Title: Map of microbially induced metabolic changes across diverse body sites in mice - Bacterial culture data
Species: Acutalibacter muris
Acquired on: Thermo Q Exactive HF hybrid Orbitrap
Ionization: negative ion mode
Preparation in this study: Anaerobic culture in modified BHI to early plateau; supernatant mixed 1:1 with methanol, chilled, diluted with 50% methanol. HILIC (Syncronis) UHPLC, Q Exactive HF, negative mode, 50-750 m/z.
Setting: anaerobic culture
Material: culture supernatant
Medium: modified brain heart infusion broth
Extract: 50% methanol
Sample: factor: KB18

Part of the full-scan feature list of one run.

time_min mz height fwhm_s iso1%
8.85 117.928 8.6e4 31 8
8.85 171.910 7.2e4 13 3
8.85 273.192 2.5e4 3 -
8.85 398.250 1.3e4 3 -
8.87 117.919 5.8e4 5 -
8.88 229.951 1.2e4 26 -
8.88 115.897 1.2e4 6 -
8.89 118.926 2.0e4 66 -
8.89 530.292 1.3e4 2 -
8.89 146.927 1.2e4 5 -
8.92 117.918 6.4e4 3 -
8.92 100.914 1.9e4 4 -
8.93 145.931 4.0e4 30 -
8.93 273.977 2.1e4 17 -
8.93 224.802 1.9e4 5 -
8.93 175.957 1.4e4 28 -
8.93 173.962 1.3e4 29 -
8.93 569.681 1.1e4 9 40
8.94 132.867 9.1e4 3 -
8.94 134.864 5.0e4 3 -
8.94 136.862 2.0e4 4 -
8.94 157.967 1.8e4 27 -
8.94 245.946 1.5e4 40 -
8.95 243.967 8.9e4 20 6
8.95 188.949 2.5e4 17 -
8.95 146.927 1.4e4 4 -
8.95 202.957 1.3e4 33 -
8.97 578.686 3.5e4 5 40
8.97 172.946 1.5e4 24 -
8.98 102.931 9.4e4 81 -
8.98 97.931 2.8e4 11 -
8.98 117.924 2.3e4 11 -
8.99 132.867 9.8e4 3 -
8.99 146.938 8.6e4 39 2
9.00 115.897 2.0e4 26 -
9.04 100.926 6.6e4 7 -
9.04 183.933 6.3e4 49 -
9.05 117.919 8.6e4 41 -
9.05 116.035 2.8e4 13 -
9.05 146.927 1.8e4 7 -
9.05 233.930 1.3e4 9 -
9.05 84.938 1.1e4 20 -
9.11 100.952 2.3e4 19 -
9.11 171.910 2.2e4 55 -
9.11 115.943 1.9e4 11 -
9.11 144.955 1.1e4 64 -
9.12 119.907 2.6e4 11 -
9.12 100.914 2.2e4 3 -
9.12 145.926 2.1e4 83 -
9.12 115.897 1.9e4 15 -
9.13 97.931 3.2e4 14 -
9.13 83.930 1.4e4 25 -
9.16 100.926 6.1e4 7 -
9.17 101.941 2.6e4 20 -
9.17 115.944 1.7e4 40 -
9.19 146.927 1.8e4 12 -
9.21 61.988 1.1e4 33 -
9.23 100.926 6.5e4 3 -
9.23 146.921 5.6e4 84 -
9.23 117.924 2.3e4 20 -
9.23 100.952 2.1e4 17 9
9.23 119.924 1.6e4 52 -
9.24 142.928 9.8e4 90 -
9.24 117.928 7.6e4 61 -
9.24 331.106 2.4e4 8 -
9.24 174.925 1.3e4 27 -
9.24 155.873 1.3e4 42 -
9.26 134.864 2.7e4 33 -
9.29 101.941 2.9e4 5 -
9.31 128.928 3.2e4 30 -
9.31 97.931 3.0e4 25 -
9.31 331.106 1.8e4 5 -
9.33 101.924 1.7e4 58 -
9.35 101.941 2.7e4 36 -
9.36 129.936 3.3e4 98 -
9.36 100.914 2.3e4 20 -
9.36 115.897 1.9e4 10 -
9.36 158.900 1.3e4 12 -
9.36 286.093 1.1e4 64 -
9.37 100.926 5.5e4 4 7
9.37 114.934 3.2e4 25 -
9.40 100.926 5.9e4 11 -
9.40 331.106 2.0e4 11 -
9.40 144.891 1.1e4 45 -
9.41 352.852 1.5e4 76 -
9.42 189.920 2.6e4 89 -
9.46 135.894 6.6e4 101 -
9.46 145.931 2.8e4 5 -
9.46 117.055 1.4e4 145 -
9.47 100.952 2.1e4 33 -
9.47 158.900 1.2e4 6 -
9.48 137.891 1.8e4 95 -
9.48 83.930 1.4e4 20 -
9.51 100.914 2.1e4 7 -
9.52 179.055 3.3e4 10 -
9.52 144.066 2.1e4 217 -
9.53 132.900 2.8e4 102 -
9.55 100.926 6.2e4 7 -
9.56 312.835 3.7e4 84 -
9.64 117.918 6.7e4 12 -
9.64 117.924 1.9e4 13 -
9.65 100.926 5.3e4 8 -
9.66 145.931 2.4e4 13 -
9.66 179.891 1.2e4 82 -
9.70 96.969 4.2e4 23 -
9.70 224.802 1.9e4 74 -
9.70 331.106 1.7e4 24 -
9.70 236.928 1.4e4 145 -
9.70 83.930 1.2e4 7 -
9.72 328.808 3.3e4 81 23
9.75 119.907 4.4e4 152 -
9.75 97.931 2.5e4 27 -
9.75 136.892 1.4e4 97 -
9.79 100.926 4.1e4 4 -
9.80 117.924 1.7e4 50 -
9.84 115.943 1.3e4 24 -
9.88 117.918 5.5e4 9 -
9.89 100.926 3.7e4 3 -
9.90 145.931 1.6e4 34 -
9.94 331.106 1.4e4 13 -
9.95 115.897 1.2e4 15 -
9.96 101.941 2.0e4 12 -
9.99 117.918 5.0e4 13 -
10.02 142.050 2.8e4 39 -
10.02 195.050 1.8e4 48 -
10.03 116.035 5.0e4 77 -
10.05 100.926 3.7e4 2 -
10.12 331.106 1.5e4 9 -
10.14 101.941 1.8e4 12 -
10.15 117.928 4.3e4 11 -
10.15 100.926 3.8e4 8 -
10.15 114.933 2.2e4 30 -
10.15 97.931 1.6e4 19 -
10.18 153.868 3.4e4 130 -
10.18 96.969 2.2e4 5 -
10.20 100.926 3.0e4 4 -
10.24 207.836 6.2e4 24 -
10.26 96.969 2.0e4 3 -
10.27 146.927 1.3e4 14 -
10.29 100.926 3.1e4 3 8
10.37 117.928 3.7e4 22 -
10.39 101.941 1.7e4 11 -
10.39 96.969 1.7e4 6 -
10.42 331.106 1.1e4 26 -
10.43 257.818 1.3e4 4 -
10.44 142.928 4.7e4 15 -
10.47 96.969 1.8e4 4 -
10.51 100.926 2.7e4 6 -
10.51 127.870 1.5e4 99 -
10.55 142.050 1.4e4 18 -
10.55 101.941 1.4e4 11 -
10.56 116.035 2.7e4 19 -
10.58 96.969 1.6e4 8 -
10.60 125.873 2.5e4 61 -
10.72 117.928 2.6e4 4 -
10.75 331.106 1.1e4 22 -
10.79 117.919 2.9e4 3 -
10.80 100.926 1.7e4 3 -
10.84 117.928 2.7e4 11 -
10.84 144.066 1.7e4 36 -
10.85 96.969 1.3e4 37 -
10.86 117.919 2.8e4 7 -
10.86 114.934 1.2e4 39 -
10.89 207.836 8.4e4 81 -
10.89 197.807 5.8e4 27 -
10.89 116.035 2.6e4 4 -
10.90 125.873 2.1e4 17 -
10.91 200.858 2.4e4 138 -
10.92 195.810 4.5e4 51 3
10.92 199.804 2.6e4 28 -
10.92 257.818 1.5e4 12 -
10.95 117.928 2.5e4 20 -
10.99 209.833 2.6e4 97 -
11.00 100.926 2.0e4 11 -
11.04 117.055 1.2e4 35 -
11.05 117.919 2.6e4 8 -
11.11 116.035 2.7e4 7 -
11.11 117.918 2.3e4 4 -
11.11 100.926 1.6e4 5 -
11.18 117.918 2.7e4 5 -
11.18 100.925 1.8e4 14 -
11.24 116.035 2.7e4 3 -
11.28 100.926 1.4e4 5 -
11.29 142.928 3.7e4 43 -
11.29 116.035 2.5e4 5 -
11.29 117.928 2.2e4 3 -
11.34 117.928 2.5e4 5 -
11.38 117.919 2.6e4 15 -
11.41 116.035 2.4e4 11 -
11.42 114.933 1.1e4 15 -
11.51 117.919 2.4e4 5 -
11.51 117.928 2.4e4 8 -
11.51 331.106 1.2e4 5 -
11.57 96.960 1.2e4 23 -
11.58 117.928 2.2e4 5 -
11.61 117.919 2.6e4 7 -
11.63 100.926 1.8e4 9 -
11.66 117.928 2.2e4 5 -
11.67 331.106 1.1e4 11 5
11.68 116.035 2.5e4 19 -
11.68 100.926 1.5e4 5 -
11.72 117.919 2.4e4 5 -
11.76 117.919 2.6e4 3 -
11.83 117.928 2.5e4 11 7
11.85 117.919 2.6e4 8 -
11.90 100.926 1.5e4 7 -
11.90 117.055 1.1e4 21 -
11.91 146.938 1.2e5 3 -
11.91 132.867 7.0e4 3 -
11.91 231.930 6.7e4 3 -
11.91 225.896 5.1e4 3 -
11.91 134.864 4.3e4 3 -
11.91 162.838 3.5e4 2 -
11.91 160.841 3.4e4 2 -
11.91 134.865 3.1e4 4 -
11.91 224.802 2.6e4 3 -
11.91 170.870 2.0e4 2 -
11.91 136.862 1.8e4 3 -
11.91 172.867 1.7e4 2 -
11.91 102.948 1.6e4 3 -
11.91 227.893 1.5e4 4 -
11.91 180.899 1.3e4 3 -
11.91 187.941 1.3e4 3 -
